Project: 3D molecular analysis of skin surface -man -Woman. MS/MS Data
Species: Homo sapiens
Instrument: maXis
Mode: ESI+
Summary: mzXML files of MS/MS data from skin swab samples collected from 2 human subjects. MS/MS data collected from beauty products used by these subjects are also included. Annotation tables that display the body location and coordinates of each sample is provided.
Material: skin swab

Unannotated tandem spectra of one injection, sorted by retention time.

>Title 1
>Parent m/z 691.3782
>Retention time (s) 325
m/z,интенсивность
147.1185,0.33
200.0423,0.33
217.8057,0.39
217.8439,0.47
227.1687,0.48
257.0584,0.37
288.1189,0.37
327.0694,0.32
352.8970,0.30
366.1389,0.35
367.2289,0.30
411.2132,0.59
428.2776,0.37
457.2625,0.37
463.2712,0.36
465.2310,0.39
469.3226,0.33
481.1807,0.32
483.2699,0.34
540.2775,0.34
543.2053,0.41
557.2906,0.33
580.8774,0.36
592.6652,0.43
605.1832,0.50
627.3074,0.33
635.7151,0.35
647.3652,0.37
671.4005,0.35
672.3705,0.65
673.3409,0.33
677.3132,0.40
687.3838,0.31
688.4174,0.34
689.3720,0.40
691.3873,1.00

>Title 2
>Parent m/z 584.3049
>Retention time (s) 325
m/z,интенсивность
133.1003,0.61
145.0302,0.61
163.1063,0.79
171.1152,0.56
183.0990,0.61
225.0826,0.58
227.1327,0.63
230.1301,0.52
237.1821,0.73
242.9270,0.95
261.1078,0.63
282.1200,0.84
289.1976,0.47
294.0375,0.68
310.0445,0.55
347.2071,0.56
369.2340,0.55
391.2412,0.68
395.1998,1.00
399.1902,0.48
437.2082,0.50
447.1859,0.52
448.4747,0.45
487.2817,0.69
500.2664,0.47
517.3032,0.48
551.2974,0.65
564.0298,0.45
565.3257,0.44
566.3298,0.79
568.2825,0.56
581.2969,1.00
581.4005,0.63
582.0485,0.52
582.2724,0.47
582.3558,0.52

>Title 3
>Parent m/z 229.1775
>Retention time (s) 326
m/z,интенсивность
88.9766,0.80
113.1073,1.00
116.9732,0.25
127.1633,1.00
133.0153,0.57
145.9809,0.82
159.0168,0.32
169.0153,0.68
181.9511,0.82
187.9815,0.80
202.9947,0.95
212.2082,0.89
226.9406,0.86

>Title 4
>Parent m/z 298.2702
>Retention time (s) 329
m/z,интенсивность
121.0991,0.42
138.0011,0.56
171.1022,0.51
218.0232,0.06
239.0864,0.53
239.2326,0.73
240.2388,0.32
248.1415,0.45
256.2677,0.45
257.2523,1.00
258.2534,0.42
260.1175,0.22
261.0468,0.35
261.1851,0.43
261.2207,0.43
268.0781,0.49
271.0878,0.29
273.1234,0.60
275.2920,0.09
279.2119,0.30
280.2649,0.93
281.2449,0.40
289.1435,0.33
296.1540,0.34
296.2293,0.41
296.2567,0.46

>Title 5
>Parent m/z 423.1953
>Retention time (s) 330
m/z,интенсивность
95.0451,0.07
135.0801,0.06
149.0947,0.07
175.1482,0.06
209.0886,0.06
213.0238,0.06
223.0894,0.06
225.1454,0.07
227.2017,0.07
230.1090,0.08
233.1563,0.07
237.7987,0.07
246.2265,0.06
248.7941,0.07
259.2138,0.07
262.0704,0.06
269.1774,0.06
286.9040,0.06
308.6688,0.08
327.2278,0.07
328.1286,0.08
329.2003,0.07
331.1424,0.06
351.2577,0.06
356.1838,0.08
367.1336,0.07
370.2904,0.08
377.6689,0.06
386.1793,0.06
389.2322,0.06
407.2957,0.07
417.2531,0.06
420.3242,0.07
421.2167,0.07
421.2918,0.07
423.2008,1.00

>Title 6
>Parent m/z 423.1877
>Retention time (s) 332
m/z,интенсивность
102.9934,0.24
167.0572,0.95
171.1022,0.83
200.9076,0.53
220.1414,0.71
247.1738,0.43
249.9791,0.40
259.2107,0.53
261.1015,0.60
263.1865,0.71
267.1925,0.60
267.2153,0.26
289.1741,0.57
309.1132,0.76
312.0701,0.69
321.0575,0.79
332.1284,0.28
337.1162,0.43
339.2061,0.52
345.2001,0.72
356.1651,0.24
365.1914,0.76
366.6991,0.60
367.1748,1.00
367.2177,0.48
375.2130,0.57
387.2323,0.31
388.2434,0.52
389.2087,0.59
399.1269,0.40
407.1472,0.31
420.3284,0.45
420.6998,0.86
421.1286,0.59
421.2330,0.74
421.3042,0.67

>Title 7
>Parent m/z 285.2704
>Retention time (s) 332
m/z,интенсивность
96.0783,0.26
113.0567,0.33
139.1046,0.34
145.1214,0.24
155.0192,0.38
155.1059,0.25
178.0842,0.23
181.0928,0.07
206.1263,0.46
221.1495,0.34
237.1485,0.28
238.2501,0.24
239.2311,0.18
245.0848,0.29
248.1196,0.23
251.1196,0.18
251.1984,0.31
264.3178,0.28
268.2629,1.00
269.1285,0.13
269.2642,0.32
270.2660,0.18
279.1095,0.28
283.0068,0.28
283.2312,0.35

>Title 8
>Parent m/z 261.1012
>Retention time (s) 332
m/z,интенсивность
95.0471,0.60
115.9895,0.09
132.9305,0.55
135.0316,0.29
141.8220,0.46
142.0805,0.46
162.0785,0.52
178.9884,0.65
203.1056,0.62
233.1108,0.77
236.1443,0.20
242.1522,0.51
244.8480,1.00
259.0601,0.60
259.1209,0.42
259.1434,0.51
259.2427,0.58

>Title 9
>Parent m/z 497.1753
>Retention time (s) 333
m/z,интенсивность
151.8660,0.04
155.1085,0.24
156.9482,0.21
157.0829,0.28
180.0606,0.42
180.1354,0.05
189.0148,0.21
199.2158,0.30
201.1194,0.10
214.7473,0.11
215.1792,0.11
217.1515,0.15
218.8706,0.05
219.1446,0.09
226.9530,0.14
255.1763,0.22
285.1640,0.31
300.0132,0.27
307.1604,0.27
355.2082,0.18
383.2012,0.13
397.1494,0.38
417.2348,0.14
419.1218,0.27
442.2966,0.29
459.2964,0.19
466.8472,0.06
477.2992,0.23
480.0905,0.14
494.2577,0.18
495.2532,0.27
495.2824,0.30
497.1765,1.00

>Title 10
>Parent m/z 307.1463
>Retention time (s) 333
m/z,интенсивность
105.0661,0.48
192.0533,0.55
192.1526,0.82
198.1217,0.42
199.0529,0.63
203.0972,0.47
209.0485,0.42
215.0536,0.65
227.0506,0.74
245.0663,0.50
246.0737,0.47
249.1367,0.58
251.0756,0.82
263.0866,0.44
285.0498,0.90
290.9845,1.00
291.2035,0.74
305.1510,0.27
305.1788,0.42
305.2914,0.74

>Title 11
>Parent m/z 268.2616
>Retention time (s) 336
m/z,интенсивность
91.0464,0.64
107.0852,0.16
136.9349,1.00
147.1184,0.29
180.9190,0.76
196.2437,0.64
199.0586,0.24
221.8548,0.69
228.0518,0.62
243.8092,0.76
250.1588,0.59
251.1703,0.76
251.2050,0.57
253.7984,0.88
258.1258,0.74
266.1397,0.67

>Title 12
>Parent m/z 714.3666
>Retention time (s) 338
m/z,интенсивность
135.0802,0.17
137.0602,0.16
142.8740,0.17
145.0285,0.30
149.0268,0.23
149.0535,0.27
151.8414,0.17
156.0071,0.20
156.0991,0.19
171.1179,0.18
177.0549,1.00
178.0620,0.24
189.0940,0.18
190.0449,0.19
199.0247,0.16
203.1227,0.18
247.0617,0.16
274.1903,0.17
280.0847,0.17
296.2021,0.17
322.1427,0.15
327.1592,0.23
328.1649,0.23
343.1432,0.18
345.1854,0.17
353.1003,0.47
383.1153,0.18
411.2338,0.21
437.1867,0.49
468.1467,0.16
529.2778,0.16
549.1970,0.17
608.3853,0.16
663.4107,0.16
681.3602,0.21
712.3912,0.17
